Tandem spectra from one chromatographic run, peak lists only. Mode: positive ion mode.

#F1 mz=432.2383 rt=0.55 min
392.1732[59] | 338.1684[94] | 337.1656[625] | 320.1634[141] | 319.1547[1000] | 319.0911[62] | 302.1249[63] | 301.1447[252] | 291.1580[56] | 258.0966[75] |
251.1030[69] | 242.0925[90] | 224.0818[603] | 207.0537[133] | 206.0713[269] | 201.0712[134] | 189.0471[72] | 188.0580[119] | 187.1090[55] | 171.0354[71] |
170.0433[60] | 169.0976[92] | 160.0635[106] | 152.0601[62] | 143.1196[82] | 142.0565[64] | 137.0469[291] | 132.1033[59]

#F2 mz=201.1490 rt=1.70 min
196.9937[53] | 194.9923[365] | 184.9679[80] | 176.9806[1000] | 175.9863[50] | 175.1169[95] | 174.9848[400] | 168.9667[75] | 158.9711[412] | 158.0950[74] |
156.9749[196] | 141.9582[45] | 140.9606[221] | 134.9428[52] | 130.0982[69] | 125.0052[50] | 110.0718[62] | 106.9934[53] | 86.0972[129] | 78.9956[50] |
70.0637[65]

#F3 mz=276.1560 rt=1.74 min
266.9523[55] | 254.9651[48] | 252.9625[278] | 248.9417[49] | 236.9517[77] | 234.9521[1000] | 216.9410[208] | 170.9610[70] | 143.1171[94] | 132.1026[88]

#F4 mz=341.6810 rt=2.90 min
324.1303[125] | 306.1204[111] | 296.1352[27] | 288.1101[50] | 278.1261[25] | 270.1205[26] | 267.1111[74] | 253.0947[67] | 252.1107[62] | 249.0991[58] |
235.0831[30] | 221.1049[91] | 212.0937[27] | 207.0882[68] | 181.1081[29] | 176.0812[35] | 166.0862[25] | 166.0625[38] | 159.0774[47] | 156.0787[40] |
155.0929[30] | 141.0660[38] | 138.0670[28] | 122.0708[27] | 111.0739[62] | 110.0717[1000] | 102.0547[47] | 86.0968[224]

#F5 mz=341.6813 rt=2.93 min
324.1328[130] | 306.1217[104] | 296.1355[24] | 288.1112[44] | 267.1090[70] | 261.0990[34] | 253.0934[49] | 252.1104[69] | 249.0984[37] | 235.0808[36] |
221.1054[79] | 212.0922[33] | 207.0887[64] | 183.1139[25] | 176.0834[57] | 166.0875[30] | 159.0784[58] | 156.0774[29] | 155.0929[36] | 141.0667[37] |
122.0718[26] | 120.0802[32] | 111.0735[34] | 110.0719[1000] | 102.0554[50] | 86.0969[207] | 84.0438[27] | 83.0607[38]

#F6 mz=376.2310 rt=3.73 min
279.1754[38] | 245.1912[151] | 245.1377[43] | 233.1679[32] | 229.1614[147] | 219.1502[26] | 218.1430[76] | 217.1413[1000] | 199.1861[31] | 188.0799[26] |
174.1169[29] | 173.1225[101] | 172.1195[843] | 169.1361[113] | 143.1206[44] | 141.1046[32] | 136.0782[22] | 132.1033[62] | 132.0859[25] | 131.0529[31] |
130.0687[47] | 124.1142[36] | 120.0835[420] | 110.0762[32] | 104.0548[347] | 98.0993[62] | 86.0976[298] | 70.0670[88]

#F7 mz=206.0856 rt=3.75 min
184.9743[21] | 174.9889[62] | 156.9779[19] | 138.9660[23] | 132.0553[72] | 131.0516[1000] | 105.0467[106] | 104.0593[46] | 103.0562[929] | 95.0517[50] |
84.9619[16]

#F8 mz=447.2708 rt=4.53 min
447.2725[1000] | 445.2521[75] | 444.3499[101] | 444.2569[53] | 406.3103[68] | 404.2926[60] | 293.2154[73] | 241.0848[56] | 221.1286[52] | 156.0780[119] |
137.0486[66] | 136.0610[166] | 133.0330[63] | 120.0818[60] | 110.0712[91]

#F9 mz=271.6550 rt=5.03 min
270.0834[352] | 269.0823[1000] | 255.0615[73] | 254.0576[500] | 253.0493[271] | 238.0576[69] | 237.0542[264] | 227.0659[72] | 226.0625[260] | 225.0549[87] |
224.1259[138] | 215.1227[95] | 214.0955[78] | 213.0911[170] | 206.1158[55] | 198.0670[84] | 197.0593[173] | 181.0663[58] | 170.0752[95] | 159.1173[66] |
158.0730[63] | 153.0724[55] | 137.0262[68] | 118.0406[73] | 105.0676[67] | 95.0862[75] | 91.0540[64] | 81.0688[65]

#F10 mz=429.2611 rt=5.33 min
429.2632[1000] | 427.3551[57] | 427.2529[49] | 356.2661[39] | 355.2572[68] | 294.2426[36] | 185.1330[33] | 173.1333[46] | 159.1170[47] | 149.0964[57] |
147.1143[63] | 145.1031[38] | 133.0978[38] | 130.0881[69] | 129.1054[47] | 119.0870[36] | 84.0811[30]

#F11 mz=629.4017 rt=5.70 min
629.4052[1000] | 627.3998[26] | 626.3954[39] | 623.3045[17] | 606.3033[39] | 605.2996[147] | 603.2830[18] | 587.2870[23] | 557.2843[19] | 409.3510[25] |
203.1813[26] | 179.0495[19] | 177.1672[21]

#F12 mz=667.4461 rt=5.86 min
667.4487[19] | 375.2071[15] | 373.2144[27] | 372.2148[191] | 371.2114[891] | 357.1946[14] | 355.2052[38] | 354.2038[200] | 353.2010[1000] | 351.1898[10] |
337.2378[30] | 336.1940[16] | 335.1910[65] | 231.0903[33] | 213.0808[14]

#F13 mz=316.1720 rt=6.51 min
256.1596[72] | 247.1563[145] | 238.1488[154] | 234.1641[53] | 227.1478[59] | 225.1612[70] | 224.1554[73] | 213.1291[176] | 209.1345[117] | 199.1149[130] |
188.1156[149] | 187.1134[1000] | 184.0486[57] | 173.0947[76] | 171.0803[145] | 159.1203[75] | 156.0352[80] | 149.0128[109] | 147.0818[63] | 147.0332[98] |
145.0672[180] | 143.0903[55] | 131.0841[63] | 131.0025[140] | 117.0723[62] | 107.0854[114] | 95.0850[68] | 93.0708[83]

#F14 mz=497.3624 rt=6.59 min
497.3621[1000] | 495.3068[87] | 457.3745[66] | 421.3483[74] | 381.3224[47] | 219.1717[68] | 203.1828[61] | 177.1636[53] | 173.1350[75] | 163.1501[71] |
161.1304[59] | 159.1187[73] | 139.1135[42] | 135.1172[97] | 133.1037[55] | 123.1189[65] | 121.1021[48] | 109.1029[89]

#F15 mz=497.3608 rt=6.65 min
497.3638[1000] | 495.3109[172] | 184.0733[67] | 121.1046[66] | 109.0991[55]

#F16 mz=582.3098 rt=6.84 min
579.3952[52] | 579.2681[65] | 577.3063[151] | 562.3018[52] | 561.2945[99] | 560.2992[292] | 559.2961[957] | 559.2302[73] | 551.3134[96] | 550.3139[202] |
549.3124[663] | 541.2865[71] | 533.3009[60] | 532.3053[349] | 531.3011[1000] | 515.3027[80] | 514.3000[127] | 513.2892[288] | 497.2895[58] | 496.2739[78] |
495.2785[191] | 487.3095[74] | 195.0054[107] | 176.9951[52] | 140.0699[57]

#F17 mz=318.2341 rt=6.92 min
309.1687[286] | 291.2041[333] | 281.2489[283] | 271.1242[340] | 229.0820[286] | 220.1522[266] | 203.0603[280] | 187.1507[320] | 175.1513[367] | 173.1341[269] |
161.1324[313] | 149.1387[256] | 147.1201[684] | 133.1018[1000] | 121.1020[340] | 119.0843[300] | 110.9767[354] | 109.1030[350] | 107.0883[360] | 105.0683[283] |
97.0661[337] | 95.0853[997] | 93.0710[748] | 91.0528[280] | 81.0713[360]

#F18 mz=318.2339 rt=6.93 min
281.1458[400] | 271.1259[339] | 259.1302[443] | 239.1015[404] | 233.1436[426] | 203.0603[361] | 189.0473[370] | 163.1528[330] | 149.1333[800] | 147.1175[635] |
145.1000[474] | 135.1163[696] | 133.0998[448] | 109.1022[1000] | 105.0707[509] | 97.1032[987] | 95.0871[465] | 93.0722[335] | 83.0860[439] | 81.0702[417]

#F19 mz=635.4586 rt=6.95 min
635.4603[51] | 378.2358[10] | 359.2110[11] | 357.2228[31] | 356.2223[214] | 356.1760[13] | 355.2177[1000] | 339.2079[18] | 338.2111[173] | 337.2076[759] |
242.2832[11]

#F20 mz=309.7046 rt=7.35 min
295.6975[32] | 257.1680[31] | 249.1660[54] | 248.1634[206] | 240.1619[40] | 239.1592[1000] | 231.1588[43] | 230.1539[45] | 226.1543[36] | 219.1441[133] |
213.1439[46] | 212.1330[33] | 203.1814[40] | 187.1528[34] | 177.0443[29] | 175.1497[30] | 159.1189[41] | 159.0353[34] | 147.1179[29] | 147.0754[33] |
145.1025[31] | 141.0241[29] | 135.1178[37] | 133.1021[45] | 121.1011[40] | 116.0028[30] | 107.0858[53] | 97.9928[53]

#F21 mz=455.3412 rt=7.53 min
455.3382[1000] | 438.3446[31] | 437.3496[30] | 405.2800[45] | 389.2688[39] | 388.2661[35] | 387.2628[101] | 369.2560[33] | 219.1755[49] | 213.1664[38] |
201.1639[30] | 177.1647[52] | 175.1462[51] | 173.1351[34] | 163.1525[34] | 161.1351[57] | 159.1194[42] | 145.1045[51] | 139.1146[34] | 135.1192[95] |
133.1032[32] | 119.0859[35] | 115.0376[213] | 107.0850[47] | 95.0875[42]

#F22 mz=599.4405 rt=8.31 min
356.2232[31] | 355.2214[137] | 341.2024[18] | 339.2180[26] | 338.2127[205] | 337.2097[1000] | 320.2021[43] | 319.1984[228] | 279.2370[17]

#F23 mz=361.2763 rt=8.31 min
355.2208[132] | 338.2155[139] | 338.1788[47] | 337.2095[1000] | 320.2053[66] | 319.1998[240]

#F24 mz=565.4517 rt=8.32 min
565.4518[1000] | 563.4361[25] | 563.3845[39] | 562.3334[18] | 296.2372[27] | 295.2302[103] | 293.2145[152] | 283.2660[17] | 263.2425[18] | 246.2396[15] |
245.2286[16] | 82.0747[17]

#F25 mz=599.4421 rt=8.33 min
357.2211[12] | 356.2213[16] | 355.2199[117] | 341.1977[15] | 339.2098[19] | 338.2125[177] | 337.2095[1000] | 325.2154[12] | 320.2027[43] | 319.1982[174] |
319.1472[10] | 297.2449[24] | 280.2365[21] | 279.2359[91] | 261.2254[49] | 235.2088[19] | 217.1980[21] | 165.1271[15] | 151.1139[11] | 123.1184[11] |
109.1021[15]

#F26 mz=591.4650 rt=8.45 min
591.4672[1000] | 589.2460[12] | 322.2437[22] | 321.2444[90] | 294.2162[26] | 293.2124[127]

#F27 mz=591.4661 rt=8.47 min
591.4674[1000] | 564.2418[17] | 561.2549[12] | 534.2647[60] | 533.2640[157] | 505.2274[14] | 461.2411[15] | 460.2296[21] | 447.2257[14] | 322.2407[15] |
321.2450[117] | 294.2174[33] | 293.2119[113]

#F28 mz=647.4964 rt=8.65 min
647.4933[427] | 339.2449[20] | 338.2411[254] | 337.2404[1000] | 334.2504[49] | 333.2454[131]

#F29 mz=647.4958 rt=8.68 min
647.4942[367] | 339.2444[32] | 338.2442[309] | 337.2399[1000] | 334.2490[26] | 333.2458[154]

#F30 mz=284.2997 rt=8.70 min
284.2993[1000] | 116.1103[59] | 102.0936[103] | 97.0662[34] | 88.0795[89]

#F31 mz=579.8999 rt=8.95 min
559.3861[485] | 397.3749[400] | 203.1361[362] | 158.9664[315] | 121.1013[354] | 87.0449[1000]

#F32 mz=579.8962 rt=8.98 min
559.8705[326] | 559.3777[387] | 533.3388[159] | 240.9272[198] | 203.1342[216] | 117.0930[246] | 87.0461[1000]

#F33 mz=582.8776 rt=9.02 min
582.8790[1000] | 559.3644[131] | 398.8863[92] | 397.3691[108] | 203.1324[96] | 87.0474[217]

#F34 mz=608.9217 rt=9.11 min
588.9014[219] | 203.1352[209] | 87.0463[1000]

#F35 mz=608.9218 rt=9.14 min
607.3058[773] | 591.3896[79] | 588.9016[147] | 588.3953[238] | 547.2833[132] | 399.2451[80] | 261.1750[118] | 203.1340[108] | 175.1342[80] | 145.0899[126] |
117.0944[198] | 87.0459[1000]

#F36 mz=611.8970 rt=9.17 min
611.9020[1000] | 589.3957[44] | 588.8997[54] | 588.3993[54] | 515.3213[36] | 417.2529[49] | 359.2069[46] | 87.0463[306]

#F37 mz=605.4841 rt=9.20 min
605.4861[1000] | 603.4194[29] | 603.3259[9] | 548.2777[11] | 322.2505[19] | 321.2461[119] | 308.2395[33] | 307.2300[144] | 203.1299[10] | 87.0452[54]

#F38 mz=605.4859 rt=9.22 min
605.4854[1000] | 603.4169[30] | 322.2484[24] | 321.2458[119] | 308.2349[27] | 307.2310[206] | 307.1815[6] | 87.0453[20]

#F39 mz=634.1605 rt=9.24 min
634.1635[1000] | 631.4885[121] | 631.4124[134] | 373.1030[133] | 372.1099[142] | 362.0345[104] | 358.0744[198] | 357.0713[423] | 356.0767[126] | 355.0797[115] |
301.0624[224] | 300.0674[318] | 299.0704[240] | 287.0116[268] | 226.9595[244] | 226.0499[211] | 225.0607[188] | 224.0687[123] | 223.0686[245] | 158.9694[196] |
90.9769[145]

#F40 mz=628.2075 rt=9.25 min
430.0980[49] | 429.0964[112] | 373.0888[73] | 372.1088[96] | 371.1086[297] | 361.0336[66] | 360.0346[96] | 359.0357[356] | 357.0764[188] | 356.0782[433] |
355.0753[1000] | 303.0278[71] | 301.0660[106] | 300.0684[176] | 299.0687[492] | 297.0890[73] | 287.0140[56] | 286.0127[83] | 285.0151[459] | 281.0564[94] |
267.0063[80] | 225.0506[271] | 224.0700[177] | 223.0683[537] | 167.0603[146] | 149.0476[55] | 91.0604[51] | 73.0491[88]

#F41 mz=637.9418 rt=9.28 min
636.1588[320] | 635.1587[575] | 634.1717[135] | 618.4221[176] | 617.9283[130] | 617.4159[200] | 460.8241[140] | 261.1731[161] | 229.1502[147] | 226.9590[262] |
203.1291[190] | 158.9686[197] | 88.0494[209] | 87.0464[1000]

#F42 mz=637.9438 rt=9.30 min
636.1678[67] | 635.1641[125] | 618.4183[58] | 617.9117[87] | 617.4208[121] | 533.3279[38] | 417.2487[66] | 359.2163[43] | 341.1977[42] | 226.9560[180] |
203.1330[83] | 175.1374[41] | 158.9705[60] | 117.0942[70] | 87.0458[1000]

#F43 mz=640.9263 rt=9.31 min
640.9228[1000] | 617.9163[57] | 617.4184[104] | 591.3814[35] | 515.3201[29] | 475.2971[34] | 399.2412[36] | 341.1981[43] | 311.3022[37] | 310.3209[38] |
261.1741[31] | 203.1303[31] | 145.0882[33] | 87.0459[240]

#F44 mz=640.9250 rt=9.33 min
640.9245[1000] | 618.4193[51] | 617.9213[98] | 617.4138[109] | 594.4196[26] | 591.3669[23] | 533.3394[41] | 500.8155[26] | 475.2965[28] | 460.8192[23] |
417.2516[30] | 359.2115[32] | 341.2018[62] | 261.1773[25] | 229.1463[25] | 203.1322[33] | 87.0461[249] | 81.0343[28]

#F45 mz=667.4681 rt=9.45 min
647.4402[152] | 646.9365[162] | 646.4402[206] | 622.4296[100] | 600.4451[166] | 599.4399[783] | 341.1952[120] | 261.1717[116] | 175.1349[109] | 145.0882[116] |
117.0950[149] | 115.0794[98] | 87.0465[1000]

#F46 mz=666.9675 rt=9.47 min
665.4650[65] | 664.5695[67] | 663.4600[69] | 649.4235[62] | 647.4370[58] | 646.9338[89] | 646.4435[217] | 621.4294[58] | 600.4473[110] | 599.4393[273] |
591.3956[63] | 475.2904[81] | 457.2946[52] | 341.2051[88] | 319.2147[68] | 261.1727[129] | 203.1318[143] | 175.1382[117] | 145.0899[101] | 117.0935[171] |
99.0816[86] | 88.0492[98] | 87.0460[1000]

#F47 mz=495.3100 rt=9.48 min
495.3086[1000] | 493.2374[51] | 184.8946[79] | 158.9691[135] | 90.9778[68]

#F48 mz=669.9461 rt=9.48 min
669.9455[1000] | 649.4317[33] | 647.4430[18] | 646.9412[52] | 646.4360[73] | 600.4371[26] | 599.4431[58] | 591.3829[17] | 475.2968[40] | 417.2576[22] |
399.2422[17] | 371.2479[18] | 341.1956[22] | 319.2165[21] | 261.1740[21] | 255.1657[22] | 203.1330[26] | 200.1258[26] | 88.0470[21] | 87.0456[258] |
81.0375[23]

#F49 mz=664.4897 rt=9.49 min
646.9357[54] | 646.4375[89] | 600.4421[81] | 599.4455[133] | 533.3550[61] | 475.2960[69] | 417.2570[109] | 319.2217[61] | 261.1747[79] | 258.1689[55] |
233.1776[59] | 204.1365[56] | 203.1322[116] | 175.1381[66] | 145.0875[90] | 139.0761[61] | 117.0934[87] | 99.0830[66] | 87.0463[1000] | 81.0335[55]

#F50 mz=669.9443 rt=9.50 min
669.9459[1000] | 649.4255[19] | 647.9506[18] | 647.4401[30] | 646.9423[27] | 646.4399[66] | 599.4375[37] | 533.3344[22] | 475.2934[19] | 429.2922[19] |
420.8268[19] | 418.2603[19] | 417.2584[21] | 361.2438[30] | 341.2078[22] | 319.2191[19] | 261.1760[36] | 226.9555[20] | 203.1327[73] | 88.0487[24] |
87.0462[391] | 81.0328[28]

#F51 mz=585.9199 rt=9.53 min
583.3936[394] | 582.8815[1000] | 565.8990[462] | 565.4091[455] | 565.3854[387] | 215.1697[502] | 157.1242[885]

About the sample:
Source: Mus musculus
Instrument: maXis
Preparation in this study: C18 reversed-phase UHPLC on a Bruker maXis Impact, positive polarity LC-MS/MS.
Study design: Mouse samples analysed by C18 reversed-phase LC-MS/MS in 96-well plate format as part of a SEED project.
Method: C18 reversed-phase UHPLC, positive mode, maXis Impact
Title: SEED - select analysis files
